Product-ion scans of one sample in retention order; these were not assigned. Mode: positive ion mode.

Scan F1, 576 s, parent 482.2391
Big peaks, 30-100%: 119.086	313.143	373.164	433.175	482.243 | Mid-size peaks, 5-30%: 107.086	123.081	145.101	271.133	401.151

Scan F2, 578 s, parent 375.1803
Big peaks, 30-100%: 119.086	133.101	223.113	237.127	255.138	283.133	297.148	315.159	343.153	375.178

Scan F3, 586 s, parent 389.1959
Big peaks, 30-100%: 119.086	251.143	255.138	269.154	283.133	297.149	311.164	329.175	357.170	389.194

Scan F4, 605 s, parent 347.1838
Big peaks, 30-100%: 109.101	213.127	227.143	255.138	287.164	315.159	315.196	347.184 | Mid-size peaks, 5-30%: 119.086	269.154

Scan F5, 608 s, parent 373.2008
Big peaks, 30-100%: 145.101	157.101	171.117	225.128	239.143	281.153	295.169	313.179	341.175	373.199

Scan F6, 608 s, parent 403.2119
Big peaks, 30-100%: 95.086	107.086	119.086	133.101	157.101	159.117	311.164	343.191	371.185	403.207

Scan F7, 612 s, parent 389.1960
Big peaks, 30-100%: 81.070	95.086	133.101	145.102	255.139	269.154	297.149	329.174	357.207	389.191

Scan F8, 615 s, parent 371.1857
Big peaks, 30-100%: 93.070	95.086	107.086	119.086	121.102	133.101	311.164	339.196	353.211	371.183

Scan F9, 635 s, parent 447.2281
Big peaks, 30-100%: 93.070	95.086	107.086	109.102	119.086	121.102	133.101	447.230 | Mid-size peaks, 5-30%: 105.070	145.101

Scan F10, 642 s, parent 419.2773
Big peaks, 30-100%: 419.278 | Mid-size peaks, 5-30%: 81.071	95.086	109.102	119.086	121.101	133.102	161.096	203.107	387.255

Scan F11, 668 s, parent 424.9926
Big peaks, 30-100%: 424.994 | Mid-size peaks, 5-30%: 81.071	93.070	95.086	109.101	133.102	145.102	213.127	247.148	393.202

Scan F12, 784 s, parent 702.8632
Big peaks, 30-100%: 158.964	226.951 | Mid-size peaks, 5-30%: 90.977	362.926	403.076	430.913	685.464 | Small peaks, 0-5%: 81.070	159.993	238.075

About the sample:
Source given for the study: environmental samples
Mass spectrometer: Q Exactive
Preparation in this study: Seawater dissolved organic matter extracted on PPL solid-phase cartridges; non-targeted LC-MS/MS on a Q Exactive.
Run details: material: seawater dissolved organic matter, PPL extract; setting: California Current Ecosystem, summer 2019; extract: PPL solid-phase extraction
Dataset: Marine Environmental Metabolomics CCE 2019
